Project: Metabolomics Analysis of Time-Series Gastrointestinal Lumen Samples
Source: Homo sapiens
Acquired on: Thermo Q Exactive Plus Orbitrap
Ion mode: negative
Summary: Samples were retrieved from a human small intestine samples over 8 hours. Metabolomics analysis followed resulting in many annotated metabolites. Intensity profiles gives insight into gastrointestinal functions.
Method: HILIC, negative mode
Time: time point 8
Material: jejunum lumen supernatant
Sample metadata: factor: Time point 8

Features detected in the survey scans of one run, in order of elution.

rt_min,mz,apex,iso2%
8.21,129.018,2.3e5,-
8.21,87.007,2.1e5,-
8.21,656.361,1.4e5,-
8.21,314.098,1.2e5,-
8.21,287.051,1.1e5,-
8.21,228.062,9.8e4,-
8.22,100.932,4.2e5,-
8.22,219.050,3.7e5,-
8.22,311.097,3.4e5,-
8.22,185.092,3.1e5,-
8.22,85.028,2.9e5,-
8.22,92.064,2.9e5,-
8.22,387.113,2.2e5,-
8.22,341.108,2.2e5,-
8.22,165.039,2.2e5,-
8.22,263.076,1.9e5,-
8.22,61.987,1.8e5,-
8.22,352.103,1.8e5,-
8.22,487.251,1.8e5,-
8.22,309.118,1.6e5,-
8.22,221.066,1.5e5,-
8.22,205.034,1.4e5,-
8.22,271.090,1.3e5,-
8.22,277.992,1.3e5,-
8.22,318.109,1.3e5,-
8.22,293.087,1.1e5,-
8.22,140.985,1.1e5,-
8.22,278.998,1.0e5,-
8.22,135.028,1.0e5,-
8.22,189.039,1.0e5,-
8.22,274.973,1.0e5,-
8.22,279.071,9.0e4,-
8.22,368.096,8.8e4,-
8.23,377.084,4.8e5,28
8.23,330.166,3.4e5,-
8.23,245.029,3.3e5,-
8.23,307.066,3.0e5,-
8.23,347.074,2.6e5,32
8.23,207.050,2.4e5,-
8.23,367.102,1.6e5,-
8.23,154.997,1.5e5,-
8.23,196.071,1.3e5,-
8.23,232.082,1.1e5,-
8.23,545.219,1.0e5,-
8.23,332.182,9.0e4,-
8.24,504.266,9.8e4,-
8.24,349.090,3.8e5,29
8.24,298.101,1.8e5,-
8.24,266.090,1.7e5,-
8.24,359.118,1.6e5,-
8.24,313.113,1.4e5,-
8.24,544.272,9.7e4,-
8.25,262.086,2.2e5,-
8.25,237.087,1.8e5,-
8.26,267.145,6.5e5,-
8.27,634.283,1.9e5,-
8.27,272.088,1.1e5,-
8.28,112.984,6.8e5,-
8.28,267.095,1.2e5,-
8.28,181.070,5.3e5,-
8.28,279.098,5.0e5,-
8.28,100.932,3.2e5,-
8.28,78.957,1.8e5,-
8.28,261.087,1.3e5,-
8.29,242.077,5.8e5,-
8.29,618.309,1.2e5,-
8.29,332.145,9.7e4,-
8.30,318.166,5.5e5,-
8.30,75.007,1.7e5,-
8.30,221.005,1.1e5,-
8.30,308.124,1.0e5,-
8.31,379.161,1.4e5,-
8.31,409.074,9.2e4,-
8.32,115.919,1.2e5,-
8.32,89.023,4.7e5,-
8.32,351.069,3.1e5,8
8.32,239.076,2.4e5,-
8.32,277.085,2.0e5,-
8.32,75.007,1.8e5,-
8.32,149.044,1.6e5,-
8.33,116.927,2.6e5,-
8.33,178.971,2.4e5,-
8.33,501.214,1.1e5,-
8.33,465.079,5.7e5,-
8.33,119.033,1.9e5,-
8.34,274.140,2.6e5,-
8.34,244.959,1.5e5,-
8.34,222.977,1.0e5,-
8.35,304.150,6.1e5,-
8.35,89.023,4.5e5,-
8.35,235.075,2.2e5,-
8.35,127.050,1.6e5,-
8.35,118.049,1.7e5,-
8.35,316.150,1.7e5,-
8.35,466.082,1.1e5,-
8.35,423.090,1.1e5,-
8.35,289.067,8.8e4,-
8.36,244.129,4.8e5,-
8.36,215.103,2.5e5,-
8.37,360.177,3.7e5,-
8.37,132.866,2.2e5,-
8.37,74.023,1.0e5,-
8.38,304.033,1.1e5,-
8.39,147.028,4.5e5,-
8.39,133.049,4.3e5,-
8.39,138.969,4.2e5,-
8.39,74.023,3.4e5,-
8.39,258.978,3.4e5,-
8.39,186.037,3.0e5,-
8.39,373.172,2.9e5,-
8.39,267.145,2.4e5,12
8.39,345.177,2.1e5,-
8.39,252.025,2.0e5,-
8.39,94.979,9.9e4,-
8.39,387.187,9.5e4,-
8.39,75.029,8.9e4,-
8.39,230.043,8.9e4,-
8.40,163.060,4.7e5,-
8.40,259.090,3.4e5,-
8.40,346.161,3.1e5,-
8.40,75.007,2.3e5,-
8.40,119.033,2.1e5,-
8.40,264.122,2.1e5,-
8.40,249.061,2.1e5,-
8.40,171.076,2.0e5,-
8.40,188.940,1.8e5,-
8.40,122.074,1.5e5,-
8.40,308.124,1.4e5,-
8.40,264.010,1.0e5,-
8.40,460.166,9.0e4,-
8.41,338.135,1.1e5,-
8.41,191.068,1.1e5,-
8.42,265.056,1.3e5,-
8.42,133.049,4.0e5,-
8.43,78.957,4.6e5,-
8.43,133.013,2.4e5,-
8.45,367.138,2.7e5,39
8.45,247.045,1.3e5,-
8.45,421.173,1.1e5,-
8.45,486.255,1.1e5,-
8.45,112.984,5.3e5,-
8.45,75.007,1.8e5,-
8.45,300.004,1.0e5,-
8.46,260.124,4.3e5,-
8.46,309.108,4.0e5,-
8.46,302.135,2.6e5,-
8.46,317.050,1.0e5,-
8.46,227.064,9.2e4,-
8.47,295.093,3.7e5,-
8.47,300.083,2.8e5,-
8.47,294.109,2.3e5,-
8.47,388.183,1.3e5,-
8.47,230.114,1.0e5,-
8.48,274.140,3.6e5,-
8.48,292.097,1.1e5,-
8.50,343.123,4.3e5,-
8.50,89.023,4.3e5,-
8.50,389.129,3.8e5,-
8.50,110.984,2.0e5,-
8.50,119.033,1.7e5,-
8.51,112.984,5.7e5,-
8.51,316.150,3.1e5,-
8.51,301.151,2.7e5,-
8.51,318.166,2.2e5,-
8.51,387.187,1.5e5,-
8.52,313.113,4.0e5,-
8.52,290.087,3.1e5,-
8.52,346.161,2.5e5,-
8.52,359.118,2.3e5,-
8.52,332.145,2.0e5,-
8.52,464.177,1.8e5,-
8.52,224.076,1.1e5,-
8.52,89.023,4.4e5,-
8.53,365.145,2.3e5,-
8.54,229.045,3.0e5,-
8.54,281.087,1.4e5,-
8.54,388.171,9.4e4,-
8.55,455.101,4.7e5,-
8.55,453.100,4.0e5,-
8.55,229.936,3.1e5,13
8.55,629.251,2.9e5,-
8.55,134.863,1.6e5,-
8.55,543.166,1.5e5,-
8.55,115.919,1.2e5,-
8.55,609.214,9.6e4,-
8.55,244.129,4.8e5,-
8.55,586.245,3.8e5,-
8.55,460.166,3.3e5,-
8.55,132.866,2.3e5,-
8.55,426.124,2.2e5,-
8.55,533.135,1.6e5,-
8.55,549.166,1.6e5,-
8.55,489.145,1.0e5,-
8.56,404.103,6.3e5,3
8.56,96.778,4.0e5,-
8.56,475.165,2.4e5,-
8.56,96.780,2.0e5,-
8.56,505.176,1.9e5,-
8.56,85.277,1.6e5,-
8.56,461.150,1.6e5,-
8.56,503.160,1.0e5,-
8.57,100.932,4.3e5,-
8.57,447.134,2.0e5,-
8.57,233.929,1.7e5,-
8.57,374.156,1.3e5,-
8.57,436.030,1.3e5,-
8.57,533.170,1.2e5,-
8.57,575.181,1.1e5,-
8.57,632.203,9.9e4,-
8.57,491.161,9.8e4,-
8.57,232.930,5.8e5,-
8.57,573.213,5.7e5,7
8.57,695.202,2.5e5,11
8.57,143.950,1.2e5,-
8.57,185.946,1.1e5,-
8.57,459.043,1.1e5,-
8.58,213.087,2.7e5,-
8.58,116.070,1.3e5,-
8.58,595.195,1.2e5,-
8.58,260.124,9.9e4,-
8.58,719.200,9.7e4,-
8.58,301.103,1.4e5,-
8.59,157.930,1.1e5,-
8.59,243.098,2.2e5,-
8.60,531.203,2.7e5,5
8.60,385.098,1.5e5,-
8.60,339.092,1.0e5,-
8.61,189.087,5.4e5,-
8.62,304.150,6.5e5,2
8.62,112.984,5.4e5,-
8.62,161.044,4.4e5,-
8.62,261.061,4.0e5,-
8.62,359.156,1.5e5,-
8.62,313.113,1.3e5,-
8.62,349.089,1.3e5,-
8.63,132.866,2.3e5,-
8.63,105.018,1.8e5,-
8.64,119.033,1.6e5,-
8.64,643.341,1.6e5,-
8.65,113.023,3.4e5,-
8.65,119.033,1.8e5,-
8.65,71.012,1.3e5,-
8.65,375.187,1.3e5,-
8.65,683.224,1.7e5,-
8.65,409.095,1.1e5,-
8.66,89.023,5.6e5,-
8.66,113.023,3.8e5,-
8.66,251.076,1.2e5,-
8.67,676.294,9.2e4,-
8.67,506.153,2.9e5,-
8.67,306.082,2.5e5,-
8.67,373.172,2.2e5,-
8.67,100.932,2.0e5,-
8.67,133.049,1.8e5,-
8.67,332.145,1.7e5,-
8.67,111.007,1.1e5,-
8.68,112.984,4.3e5,-
8.68,229.082,1.6e5,-
8.68,265.093,1.1e5,-
8.68,587.158,9.2e4,-
8.69,245.042,3.5e5,-
8.69,65.013,1.2e5,-
8.70,353.072,4.9e5,2
8.70,346.161,1.9e5,-
8.70,365.134,1.8e5,-
8.70,149.085,1.8e5,-
8.71,230.114,2.9e5,-
8.71,242.079,2.8e5,-
8.71,213.048,2.2e5,-
8.71,128.034,1.9e5,-
8.71,374.156,1.8e5,-
8.71,360.140,1.1e5,-
8.72,127.050,6.7e5,5
8.72,290.087,2.9e5,-
8.72,313.112,2.7e5,-
8.72,402.163,1.8e5,-
8.72,361.172,1.4e5,-
8.72,285.989,1.1e5,-
8.72,331.994,1.0e5,-
8.72,149.085,5.5e5,-
8.72,543.277,3.3e5,3
8.72,237.061,2.2e5,-
8.72,146.057,1.1e5,-
8.73,492.208,4.5e5,5
8.73,148.060,2.1e5,-
8.73,318.143,2.0e5,-
8.73,131.075,1.5e5,-
8.73,318.130,1.4e5,-
8.73,245.033,9.4e4,-
8.73,201.087,5.8e5,-
8.73,133.013,2.2e5,-
8.73,543.203,9.9e4,-
8.74,75.007,1.7e5,-
8.74,218.079,1.1e5,-
8.74,460.204,1.6e5,-
8.74,369.102,1.2e5,-
8.75,357.177,1.9e5,-
8.75,260.124,1.1e5,-
8.76,112.984,3.8e5,-
8.76,395.156,1.0e5,-
8.76,294.109,3.7e5,-
8.76,437.166,3.4e5,-
8.76,444.209,1.3e5,-
8.76,299.098,1.0e5,-
8.77,112.984,3.5e5,-
8.78,105.018,4.2e5,-
8.78,89.023,4.0e5,-
8.78,242.114,3.0e5,-
8.78,133.013,2.7e5,-
8.78,172.021,1.0e5,-
8.78,365.084,9.6e4,-
8.79,330.130,3.3e5,-
8.79,237.061,2.8e5,-
8.79,305.050,2.8e5,-
8.79,378.088,2.5e5,-
8.79,247.981,2.2e5,-
8.79,234.078,2.0e5,-
8.79,133.049,2.0e5,-
8.79,244.962,1.9e5,-
8.79,74.023,1.9e5,-
8.79,106.046,1.4e5,-
8.79,237.096,9.6e4,-
8.80,253.130,5.9e5,-
8.80,75.029,2.1e5,-
8.80,175.040,1.3e5,-
8.81,304.150,5.5e5,-
8.81,531.203,4.8e5,-
8.81,89.023,4.5e5,-
8.81,451.186,2.1e5,-
8.81,448.166,2.0e5,-
8.81,533.219,1.0e5,-
8.81,343.123,6.6e5,-
8.81,254.981,5.9e5,-
8.81,389.129,4.7e5,-
8.81,101.023,3.0e5,-
8.81,404.103,2.0e5,-
8.81,196.975,1.6e5,-
8.81,332.145,1.5e5,-
8.81,491.161,1.2e5,-
8.82,331.161,2.7e5,-
8.82,286.188,9.9e4,-
8.83,290.135,4.4e5,-
8.83,267.145,1.7e5,-
8.83,447.134,1.5e5,-
8.84,112.984,3.6e5,-
8.85,105.018,4.4e5,-
8.85,387.187,1.6e5,-
8.85,473.161,5.8e5,-
8.85,476.180,2.0e5,-
8.85,228.062,1.3e5,-
8.85,199.032,9.2e4,-
8.85,575.230,8.9e4,-
8.86,134.063,6.8e5,-
8.86,460.204,3.0e5,-
8.86,492.229,1.8e5,-
8.86,273.120,1.8e5,-
8.86,679.193,1.1e5,-
8.86,114.018,1.1e5,-
8.86,317.124,9.6e4,-
8.86,132.048,9.0e4,-
8.87,288.119,2.4e5,-
8.87,173.008,2.4e5,-
8.87,113.034,2.3e5,-
8.87,133.065,1.4e5,23
8.87,111.007,4.4e5,-
8.87,175.023,4.1e5,-
8.87,131.052,3.6e5,15
8.87,128.034,3.2e5,-
8.87,258.181,2.8e5,-
8.88,216.098,7.1e5,-
8.88,150.067,5.9e5,3
8.88,107.086,2.4e5,-
8.88,130.046,2.0e5,-
8.88,558.214,1.8e5,-
8.88,490.175,8.9e4,-
8.89,488.161,6.1e5,-
8.89,148.057,4.9e5,-
8.89,102.054,3.2e5,-
8.89,132.059,1.1e5,-
8.89,321.118,1.1e5,-
8.89,323.130,1.1e5,-
8.90,105.073,4.9e5,-
8.90,318.099,1.4e5,-
8.90,289.992,1.3e5,-
8.90,323.097,1.3e5,-
8.90,302.135,1.2e5,-
8.90,519.241,1.1e5,-
8.90,133.013,2.7e5,-
8.91,559.197,1.6e5,-
8.91,502.214,1.3e5,-
8.92,359.156,1.1e5,-
8.92,374.156,1.0e5,-
8.92,199.071,9.4e4,-
8.93,332.145,1.2e5,-
8.93,561.214,9.1e4,-
8.94,547.236,3.9e5,-
8.94,243.059,9.5e4,-
8.95,131.081,4.0e5,-
8.95,267.145,1.2e5,-
8.95,355.134,1.1e5,-
